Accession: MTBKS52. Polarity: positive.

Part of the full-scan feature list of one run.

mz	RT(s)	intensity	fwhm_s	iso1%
642.586	1058	5.2e1	6	-
605.890	1058	4.2e1	16	-
809.848	1058	3.8e1	4	-
401.928	1058	3.2e1	4	-
1013.803	1058	2.4e1	3	-
970.711	1058	1.8e1	4	-
540.542	1058	6.5e1	3	-
547.499	1058	3.1e1	5	-
598.815	1058	2.4e1	7	-
685.643	1058	1.7e1	5	-
674.648	1059	6.0e1	3	-
1178.749	1059	5.5e1	6	-
1081.791	1059	2.4e1	4	-
583.870	1059	2.3e1	8	-
1059.801	1059	1.7e1	4	-
901.723	1059	5.5e1	12	-
574.529	1059	5.4e1	6	-
719.832	1059	4.2e1	4	-
877.837	1059	4.1e1	4	-
537.908	1059	3.9e1	7	-
945.827	1059	3.8e1	3	-
587.516	1059	2.2e1	4	-
1346.637	1059	1.9e1	6	-
1179.730	1059	1.3e1	5	-
574.519	1060	5.5e1	5	-
628.562	1060	4.6e1	4	-
553.546	1060	4.2e1	5	-
686.655	1060	4.1e1	6	-
657.600	1060	2.9e1	6	-
129.985	1060	2.6e1	6	-
530.831	1060	2.2e1	4	-
619.449	1060	1.9e1	4	-
616.572	1060	6.5e1	6	-
678.664	1060	5.0e1	4	-
496.481	1060	3.7e1	6	-
575.517	1060	3.5e1	7	-
615.555	1060	3.1e1	5	-
1414.645	1060	1.8e1	2	-
579.557	1061	5.3e1	5	-
469.913	1061	4.8e1	3	-
809.834	1061	3.9e1	7	-
494.459	1061	3.4e1	5	-
498.491	1061	3.1e1	4	-
787.830	1061	2.9e1	6	-
401.939	1061	2.9e1	6	-
487.354	1061	2.1e1	5	-
676.668	1061	5.7e1	3	-
605.571	1061	5.1e1	7	-
647.615	1061	4.4e1	4	-
537.509	1061	3.9e1	8	-
598.613	1061	3.0e1	5	-
839.839	1061	2.4e1	3	-
717.699	1061	2.1e1	6	-
773.788	1061	2.1e1	3	-
504.452	1061	2.0e1	5	-
619.585	1062	6.4e1	13	-
658.610	1062	6.3e1	6	-
614.547	1062	5.9e1	7	-
654.612	1062	4.2e1	4	-
572.502	1062	3.9e1	7	-
629.562	1062	3.4e1	3	-
520.481	1062	4.5e1	4	-
586.528	1062	4.3e1	5	-
870.763	1062	3.3e1	6	-
679.681	1062	3.2e1	5	-
338.339	1062	2.5e1	3	-
492.441	1062	2.4e1	10	-
703.667	1062	2.3e1	6	-
468.440	1062	1.9e1	6	-
524.513	1063	6.3e1	4	-
607.586	1063	5.9e1	12	-
525.504	1063	3.9e1	4	-
1217.731	1063	2.3e1	6	-
515.886	1063	2.3e1	4	-
991.785	1063	1.6e1	4	-
242.918	1063	1.5e1	5	-
676.658	1063	6.7e1	16	-
664.659	1063	6.2e1	9	-
621.605	1063	5.6e1	11	-
581.566	1063	5.5e1	4	-
672.627	1063	5.1e1	9	-
605.562	1063	5.1e1	6	-
583.589	1063	4.4e1	8	-
597.595	1063	4.2e1	4	-
469.921	1063	3.9e1	6	-
700.651	1063	3.9e1	3	-
716.685	1063	3.5e1	10	-
593.576	1064	6.7e1	5	-
548.505	1064	6.5e1	11	-
690.669	1064	5.1e1	5	-
670.621	1064	3.9e1	9	-
496.470	1064	3.7e1	7	-
645.609	1064	3.7e1	3	-
732.710	1064	3.4e1	5	-
452.414	1064	2.2e1	7	-
513.503	1064	2.1e1	3	-
243.942	1064	2.0e1	4	-
490.429	1064	2.0e1	6	-
656.596	1064	5.3e1	7	-
686.646	1064	4.8e1	8	-
625.626	1064	3.7e1	7	-
551.533	1064	3.6e1	6	-
136.021	1064	1.1e1	6	-
630.593	1065	6.4e1	5	-
633.598	1065	5.8e1	12	-
631.584	1065	4.8e1	14	-
586.516	1065	4.3e1	5	-
537.502	1065	3.9e1	6	-
561.503	1065	3.9e1	4	-
617.566	1065	3.6e1	6	-
693.683	1065	2.3e1	5	-
651.848	1065	2.0e1	6	-
505.442	1065	1.6e1	4	-
583.881	1065	1.6e1	3	-
1000.741	1065	1.5e1	5	-
674.635	1065	6.2e1	8	-
510.497	1065	5.7e1	6	-
637.627	1065	5.2e1	8	-
684.624	1065	4.9e1	11	-
704.691	1065	4.7e1	22	-
702.664	1065	4.3e1	4	-
601.543	1065	3.4e1	6	-
341.261	1065	1.8e1	3	-
517.434	1065	1.6e1	3	-
574.518	1066	6.2e1	2	-
577.541	1066	5.5e1	5	-
591.560	1066	5.2e1	3	-
628.561	1066	4.9e1	3	-
661.630	1066	4.9e1	7	-
877.820	1066	2.6e1	4	-
129.987	1066	2.6e1	4	-
492.451	1066	2.5e1	9	-
466.425	1066	2.4e1	4	-
143.069	1066	1.6e1	3	-
560.503	1066	5.2e1	7	-
706.685	1066	3.3e1	7	-
691.669	1066	3.0e1	8	-
701.657	1066	2.6e1	4	-
579.548	1067	5.6e1	2	-
652.661	1067	5.3e1	4	-
647.621	1067	4.6e1	5	-
547.481	1067	3.7e1	5	-
653.655	1067	3.0e1	5	-
712.663	1067	2.5e1	4	-
660.620	1068	6.6e1	6	-
615.541	1068	4.1e1	7	-
103.505	1069	5.4e1	2	-
570.697	1069	3.7e1	3	-
400.815	1069	3.6e1	3	-
566.701	1070	4.3e1	3	-
173.978	1070	2.0e1	3	-
165.983	1070	6.4e1	5	-
142.958	1070	6.3e1	4	-
408.775	1070	5.4e1	4	-
178.990	1070	4.1e1	4	-
245.869	1070	3.9e1	2	-
240.885	1070	2.7e1	3	-
125.961	1071	3.4e1	8	-
213.884	1072	6.2e1	6	-
125.964	1072	4.3e1	4	-
254.909	1072	3.9e1	3	-
117.934	1072	2.6e1	3	-
204.962	1072	1.5e1	4	-
284.905	1073	1.5e1	3	-
160.949	1074	3.5e1	6	-
320.869	1074	5.3e1	4	-
166.943	1074	1.0e1	3	-
299.894	1075	4.7e1	3	-
130.005	1075	1.8e1	8	-
122.959	1075	1.3e1	6	-
171.992	1075	5.6e1	7	-
262.854	1075	3.1e1	4	-
294.862	1075	2.6e1	4	-
109.018	1075	1.9e1	7	-
597.643	1075	1.4e1	4	-
113.015	1075	1.2e1	3	-
139.961	1076	6.4e1	27	-
171.989	1076	6.4e1	16	-
276.889	1076	4.3e1	4	-
146.976	1076	3.6e1	6	-
148.967	1076	1.7e1	4	-
103.958	1076	1.3e1	6	-
408.786	1076	5.6e1	5	-
110.520	1077	3.4e1	4	-
156.967	1077	4.8e1	11	-
415.749	1077	2.4e1	4	-
136.461	1077	1.5e1	5	-
338.838	1078	6.6e1	8	-
236.941	1078	3.8e1	9	-
309.838	1078	3.6e1	5	-
613.663	1078	1.4e1	4	-
414.741	1078	6.3e1	13	-
598.626	1078	1.0e1	4	-
580.688	1079	1.8e1	4	-
718.576	1079	1.1e1	4	-
185.957	1079	5.4e1	6	-
386.824	1079	4.1e1	7	-
695.553	1079	2.1e1	3	-
484.771	1079	1.8e1	5	-
206.425	1079	1.4e1	4	-
